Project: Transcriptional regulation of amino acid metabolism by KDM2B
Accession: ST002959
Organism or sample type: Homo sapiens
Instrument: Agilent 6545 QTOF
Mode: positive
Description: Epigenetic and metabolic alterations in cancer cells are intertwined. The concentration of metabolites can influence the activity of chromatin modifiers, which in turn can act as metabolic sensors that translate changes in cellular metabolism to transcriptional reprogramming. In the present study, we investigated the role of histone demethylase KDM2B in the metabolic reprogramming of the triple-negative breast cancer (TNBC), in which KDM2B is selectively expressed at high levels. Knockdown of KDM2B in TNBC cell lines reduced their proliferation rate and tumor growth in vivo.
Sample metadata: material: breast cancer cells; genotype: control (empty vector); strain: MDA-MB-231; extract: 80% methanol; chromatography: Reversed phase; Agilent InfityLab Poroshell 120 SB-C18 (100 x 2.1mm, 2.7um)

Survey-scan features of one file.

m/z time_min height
272.1485 7.54 3.2e5
300.1799 7.54 2.7e5
316.1749 7.54 1.9e5
924.8762 7.55 3.7e5
719.8866 7.55 2.4e5
982.8990 7.55 1.6e5
149.1169 7.56 1.2e6
924.6754 7.56 3.3e5
924.4759 7.56 2.7e5
770.7336 7.56 2.5e5
925.0771 7.56 2.0e5
982.7004 7.56 1.8e5
660.7719 7.56 1.8e5
770.5663 7.56 1.8e5
679.2085 7.58 1.4e6
950.8883 7.58 1.3e6
678.9230 7.58 1.2e6
679.3513 7.58 9.9e5
1187.6094 7.58 8.7e5
594.3085 7.58 7.3e5
679.4940 7.58 7.1e5
594.4327 7.58 7.1e5
1187.3619 7.58 7.0e5
227.1272 7.58 4.6e5
678.7798 7.58 4.3e5
1187.1094 7.58 3.2e5
341.1160 7.58 2.9e5
949.8881 7.59 1.1e6
791.7423 7.59 8.0e5
594.5594 7.59 5.8e5
594.1830 7.59 5.7e5
1188.1094 7.59 5.1e5
679.6376 7.59 3.1e5
594.0576 7.59 2.7e5
594.8098 7.59 2.2e5
828.0873 7.59 1.7e5
993.5058 7.60 2.2e5
404.2201 7.60 1.9e5
993.3038 7.60 1.7e5
437.2389 7.61 2.5e5
244.1536 7.62 2.1e5
279.1693 7.65 6.4e5
246.1326 7.65 1.8e5
353.1159 7.66 4.2e5
782.8644 7.66 4.0e5
953.6912 7.67 1.3e6
681.3539 7.67 9.2e5
596.0610 7.67 8.1e5
956.2917 7.67 6.9e5
596.1852 7.67 6.7e5
956.4891 7.67 6.5e5
1191.1156 7.67 5.4e5
956.0895 7.67 5.4e5
681.4970 7.67 5.1e5
596.3097 7.67 5.0e5
956.6926 7.67 4.7e5
797.0784 7.67 4.5e5
956.8892 7.67 3.6e5
796.9085 7.67 3.4e5
681.6405 7.67 3.3e5
683.3533 7.67 3.2e5
955.8887 7.67 2.4e5
683.4964 7.67 2.3e5
959.0959 7.67 2.0e5
596.5615 7.67 2.0e5
598.0602 7.67 1.9e5
598.1855 7.67 1.8e5
683.6385 7.67 1.7e5
959.2938 7.67 1.7e5
681.2109 7.68 1.5e6
681.0675 7.68 1.4e6
680.9243 7.68 1.1e6
952.6918 7.68 9.7e5
260.1847 7.68 8.4e5
794.0777 7.68 8.0e5
680.7810 7.68 5.6e5
595.9340 7.68 5.6e5
1190.8624 7.68 4.1e5
652.0280 7.68 2.8e5
683.2094 7.68 2.8e5
292.1384 7.68 2.0e5
1190.6089 7.68 1.9e5
503.2811 7.69 2.9e5
316.2111 7.69 2.6e5
595.8093 7.69 2.1e5
372.2216 7.69 1.7e5
288.1798 7.71 5.8e5
581.8210 7.72 5.9e5
581.5693 7.72 4.4e5
775.0909 7.72 4.0e5
336.1912 7.72 2.3e5
483.2260 7.73 1.2e6
211.0959 7.74 9.3e5
256.1534 7.74 2.5e5
980.4987 7.74 2.4e5
817.2502 7.74 2.1e5
700.5011 7.74 1.8e5
646.3398 7.75 1.6e6
647.0545 7.75 1.4e6
1131.3434 7.75 1.3e6
753.8945 7.75 1.1e6
905.4725 7.75 1.1e6
566.4244 7.75 8.2e5
647.1989 7.75 7.6e5
756.8952 7.75 5.0e5
341.1158 7.75 4.7e5
568.1737 7.75 4.0e5
649.1985 7.75 3.6e5
1134.8386 7.75 3.2e5
503.0436 7.75 3.2e5
566.5492 7.75 3.2e5
908.6729 7.75 2.4e5
502.9327 7.75 2.3e5
592.3148 7.75 2.2e5
1135.3419 7.75 1.9e5
700.7869 7.75 1.7e5
910.6748 7.75 1.6e5
592.6823 7.77 1.3e6
904.4710 7.77 1.0e6
678.0669 7.77 1.0e6
567.9231 7.77 6.9e5
1130.3387 7.77 6.2e5
648.9121 7.77 6.0e5
568.0486 7.77 6.0e5
908.0733 7.77 5.9e5
908.2725 7.77 5.8e5
648.7671 7.77 5.7e5
567.7982 7.77 5.6e5
907.8732 7.77 5.2e5
527.1635 7.77 5.1e5
649.0534 7.77 4.9e5
503.1549 7.77 4.8e5
756.7275 7.77 3.8e5
908.4719 7.77 3.6e5
1134.5896 7.77 3.1e5
757.2287 7.77 2.6e5
139.0750 7.77 2.3e5
907.6727 7.77 2.2e5
527.4981 7.77 2.1e5
649.3396 7.77 2.1e5
596.8092 7.77 1.8e5
569.5496 7.77 1.8e5
700.6430 7.77 1.7e5
910.8744 7.77 1.6e5
1185.3566 7.78 1.5e6
593.4336 7.78 1.0e6
679.9230 7.78 6.1e5
679.6373 7.78 5.0e5
595.0585 7.78 4.2e5
527.0521 7.78 3.9e5
593.5596 7.78 3.9e5
680.0657 7.78 3.5e5
204.1226 7.78 3.4e5
648.6260 7.78 2.9e5
958.8696 7.78 2.4e5
260.1485 7.78 2.1e5
526.9406 7.78 1.9e5
1189.1090 7.78 1.8e5
681.9240 7.78 1.7e5
394.1966 7.79 1.0e6
951.4871 7.79 8.1e5
792.9068 7.79 7.8e5
1184.3590 7.79 6.5e5
951.6889 7.79 5.5e5
793.0743 7.79 5.1e5
679.7797 7.79 5.0e5
793.2404 7.79 4.8e5
527.2743 7.79 4.2e5
595.1824 7.79 3.4e5
793.4094 7.79 3.2e5
680.2086 7.79 2.6e5
1188.8584 7.79 2.4e5
569.6748 7.79 1.9e5
951.2856 7.80 1.1e6
951.8909 7.80 3.2e5
1188.6067 7.80 2.5e5
567.6737 7.80 2.5e5
952.0867 7.80 2.3e5
665.8243 7.80 2.2e5
958.6704 7.80 2.1e5
513.7821 7.80 2.0e5
235.1686 7.80 1.9e5
595.4336 7.80 1.6e5
584.9330 7.81 1.1e6
876.8949 7.81 4.7e5
756.5609 7.82 1.7e5
594.9328 7.84 5.2e5
954.0899 7.84 3.6e5
954.4898 7.84 2.5e5
357.0868 7.84 1.9e5
596.6838 7.84 1.9e5
600.3708 7.84 1.8e5
795.5772 7.84 1.6e5
951.0879 7.85 9.0e5
950.8896 7.85 8.4e5
792.5749 7.85 5.6e5
594.8081 7.85 4.4e5
950.6893 7.85 4.2e5
594.6833 7.85 4.0e5
954.2910 7.85 3.8e5
